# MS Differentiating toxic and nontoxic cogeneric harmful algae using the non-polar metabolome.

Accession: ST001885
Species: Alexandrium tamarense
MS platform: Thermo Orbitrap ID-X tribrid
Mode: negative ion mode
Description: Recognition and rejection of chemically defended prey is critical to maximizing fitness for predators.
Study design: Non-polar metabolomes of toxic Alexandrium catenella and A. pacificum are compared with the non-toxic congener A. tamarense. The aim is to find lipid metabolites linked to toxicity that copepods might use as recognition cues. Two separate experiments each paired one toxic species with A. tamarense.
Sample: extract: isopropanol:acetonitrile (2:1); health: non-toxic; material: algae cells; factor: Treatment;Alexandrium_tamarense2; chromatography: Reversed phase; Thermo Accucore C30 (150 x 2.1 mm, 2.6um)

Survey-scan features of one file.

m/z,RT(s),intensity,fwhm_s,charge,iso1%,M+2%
565.520,240,3.4e5,12,-,-,-
1105.913,240,3.3e5,3,1,72,32
709.599,240,2.1e5,4,-,-,-
607.530,240,2.1e5,4,-,-,-
864.546,240,2.1e5,4,1,49,-
535.511,240,2.1e5,7,-,-,-
749.630,240,1.9e5,12,-,-,-
631.567,240,1.8e5,5,1,42,-
694.607,240,1.8e5,11,-,-,-
786.529,240,1.8e5,5,-,-,-
807.793,240,1.7e5,3,1,83,-
537.426,240,1.7e5,4,-,-,-
617.551,240,1.6e5,9,-,-,-
737.630,240,1.5e5,5,1,46,-
883.849,240,1.4e5,3,1,67,-
677.490,240,1.3e5,4,-,-,-
909.580,241,7.9e5,4,1,54,22
717.495,241,6.2e5,4,1,37,-
1173.713,241,5.5e5,4,1,75,37
985.519,241,3.7e5,4,1,80,-
712.492,241,3.0e5,4,1,37,-
715.500,241,2.7e5,3,1,40,-
661.577,241,2.2e5,6,1,45,-
719.620,241,2.0e5,11,1,60,-
622.549,241,1.6e5,5,-,-,-
787.533,241,1.4e5,3,-,-,-
159.975,241,1.4e5,3,-,-,-
486.428,241,1.3e5,3,-,-,-
648.453,241,5.4e5,4,1,27,-
681.473,241,3.2e5,4,1,51,-
825.540,241,2.7e5,4,1,52,38
912.582,241,2.6e5,4,1,58,-
724.484,241,2.3e5,4,-,-,-
679.526,241,1.9e5,4,1,42,-
1054.576,241,1.8e5,5,3,189,-
1055.580,241,1.6e5,3,3,151,-
637.541,241,1.6e5,19,1,34,-
655.458,241,1.6e5,4,-,-,-
698.468,241,1.5e5,4,-,-,-
1079.898,241,1.4e5,3,1,83,-
699.465,242,5.5e5,4,1,38,-
668.493,242,4.1e5,4,1,41,-
655.515,242,3.7e5,5,1,42,-
1080.933,242,3.2e5,3,1,76,-
577.520,242,2.5e5,10,-,-,-
707.619,242,2.3e5,5,-,-,-
680.591,242,1.7e5,4,-,-,-
889.578,242,1.7e5,3,1,44,-
751.646,242,1.5e5,12,-,-,-
722.639,242,1.4e5,48,-,-,-
637.577,242,8.1e5,4,1,42,-
741.516,242,5.8e5,7,1,52,41
1025.254,242,3.2e5,3,1,88,62
705.542,242,2.7e5,3,-,-,-
547.511,242,2.1e5,6,-,-,-
646.505,242,2.0e5,4,-,-,-
1003.583,242,1.3e5,3,-,-,-
621.582,243,6.7e5,8,1,44,-
551.542,243,3.1e5,16,-,-,-
553.483,243,1.5e5,6,-,-,-
1595.120,243,2.7e5,5,1,53,-
1451.016,243,1.8e5,3,1,83,40
561.419,243,1.6e5,6,-,-,-
1030.522,244,3.8e5,5,1,85,26
1684.113,244,2.3e5,3,1,96,-
797.516,244,5.7e5,5,1,17,-
1616.112,244,1.5e5,4,1,103,-
1593.111,245,3.8e5,6,1,108,-
1610.018,245,2.0e5,4,1,95,63
521.459,245,5.4e5,6,-,-,-
798.573,245,2.7e5,4,1,47,-
173.435,245,2.3e5,7,-,-,-
745.526,245,1.7e5,8,1,60,-
925.620,245,1.7e5,3,-,-,-
1155.929,245,1.6e5,3,1,97,-
653.500,245,1.3e5,7,1,37,-
955.508,246,6.6e5,4,1,79,15
651.593,246,4.5e5,21,1,42,-
663.593,246,4.5e5,32,1,64,-
676.487,246,4.0e5,12,-,-,-
1531.087,246,2.2e5,5,1,109,39
846.601,247,8.3e5,9,-,-,-
873.537,247,5.3e5,4,1,46,16
1015.530,247,2.6e5,4,1,70,33
841.512,247,2.2e5,4,-,-,-
495.454,247,4.3e5,4,1,39,-
197.808,247,3.8e5,5,-,-,-
465.432,247,3.2e5,11,-,-,-
195.811,247,2.9e5,7,-,-,-
553.428,247,2.6e5,3,1,35,-
199.805,247,2.6e5,5,-,-,-
971.503,247,2.3e5,5,1,68,-
551.469,247,1.7e5,4,-,-,-
1481.010,247,1.5e5,3,-,-,-
595.530,247,1.5e5,20,1,41,-
714.531,248,7.2e5,4,1,49,11
751.496,248,3.6e5,4,1,45,-
703.625,248,2.0e5,17,1,70,-
827.547,248,1.6e5,4,1,71,44
1213.903,248,1.6e5,3,1,107,-
1614.052,248,1.4e5,3,1,89,-
721.461,248,3.3e5,5,1,50,-
516.428,248,2.8e5,4,1,38,-
967.508,248,1.4e5,7,-,-,-
586.484,249,9.0e5,4,1,48,-
1034.525,249,3.9e5,3,1,46,28
723.662,249,1.7e5,6,-,-,-
168.836,249,1.4e5,4,-,-,-
1509.029,249,1.3e5,3,1,104,-
1571.054,249,3.0e5,4,1,121,64
170.833,249,2.7e5,3,-,-,-
623.598,249,2.4e5,5,1,45,-
845.467,249,2.1e5,8,1,63,-
565.483,249,1.5e5,4,-,-,-
825.546,250,4.9e5,4,-,-,-
702.531,250,4.2e5,6,1,51,-
999.535,250,4.2e5,4,1,65,29
887.518,250,4.1e5,4,1,35,-
776.532,250,3.4e5,4,1,39,-
1597.070,250,3.3e5,3,1,70,50
812.509,250,3.1e5,4,1,47,-
622.461,250,2.9e5,4,1,46,-
721.635,250,2.7e5,20,-,-,-
1600.078,250,2.7e5,3,1,66,41
762.508,250,2.1e5,4,1,47,-
664.516,250,1.4e5,7,1,66,-
890.525,250,5.7e5,4,1,54,-
858.610,250,4.5e5,4,1,48,21
746.467,250,1.7e5,4,1,54,-
788.524,251,4.0e5,4,1,48,-
700.477,251,1.8e5,4,-,-,-
936.515,252,1.7e5,3,1,56,-
847.558,252,4.9e5,5,1,57,18
729.520,252,2.1e5,6,1,44,-
437.023,252,1.3e5,4,-,-,-
870.593,253,2.9e5,3,1,49,-
662.476,253,2.7e5,3,1,40,-
849.585,253,2.4e5,4,1,54,-
771.518,253,2.3e5,5,1,50,-
699.460,253,2.3e5,8,-,-,-
673.449,253,1.7e5,5,1,47,-
861.560,253,1.7e5,6,1,54,-
734.467,253,5.1e5,5,1,39,-
816.576,253,4.8e5,6,1,45,15
838.569,253,3.5e5,4,1,43,-
758.519,253,1.7e5,3,-,-,-
646.486,253,1.5e5,3,-,-,-
610.460,254,7.3e5,4,1,46,26
495.443,254,4.5e5,14,1,34,-
700.484,254,3.7e5,3,-,-,-
637.479,254,2.0e5,4,-,-,-
767.532,254,1.8e5,6,1,38,-
425.400,254,1.7e5,6,-,-,-
743.532,254,1.6e5,5,1,42,-
727.516,254,8.4e5,4,1,53,-
495.454,254,2.0e5,5,1,45,-
977.492,254,1.4e5,4,1,77,-
779.604,254,1.4e5,6,-,-,-
535.474,255,6.0e5,7,1,43,-
945.577,255,5.2e5,4,1,58,21
623.536,255,3.1e5,4,1,45,-
657.473,255,2.7e5,5,1,34,-
758.579,255,2.5e5,6,-,-,-
593.515,255,2.1e5,11,-,-,-
846.610,255,1.9e5,4,1,53,-
601.468,255,1.7e5,5,-,-,-
969.524,255,1.6e5,4,1,62,-
992.540,255,1.5e5,4,1,73,-
697.460,255,6.5e5,4,1,52,-
674.468,255,4.6e5,6,-,-,-
821.467,255,4.4e5,6,1,65,-
760.513,255,4.2e5,4,1,51,-
917.544,255,2.7e5,4,1,52,-
649.468,255,1.7e5,4,1,49,-
631.458,256,3.9e5,4,-,-,-
465.432,256,3.8e5,6,1,39,-
1293.950,256,1.6e5,4,1,121,-
949.620,256,1.5e5,8,1,79,-
665.609,257,2.0e5,11,-,-,-
1057.576,257,1.9e5,5,1,57,-
383.353,257,1.7e5,13,-,-,-
819.484,257,1.5e5,4,1,51,-
787.514,257,5.9e5,4,-,-,-
633.582,257,4.0e5,8,1,49,-
911.520,257,2.7e5,3,1,64,-
789.510,257,1.8e5,4,-,-,-
1251.943,257,1.4e5,3,1,82,-
565.556,258,4.5e5,5,1,37,-
1287.733,258,2.9e5,5,1,70,30
1065.635,258,2.6e5,4,1,48,-
1121.334,258,2.1e5,5,1,47,-
675.593,258,1.9e5,20,-,-,-
1397.974,258,1.8e5,6,1,100,41
806.543,258,1.8e5,4,-,-,-
761.666,258,1.7e5,30,-,-,-
760.522,258,1.7e5,4,-,-,-
1333.001,258,3.7e5,3,1,85,37
627.484,258,2.7e5,4,-,-,-
677.499,258,2.2e5,6,1,37,-
227.181,258,2.0e5,4,-,-,-
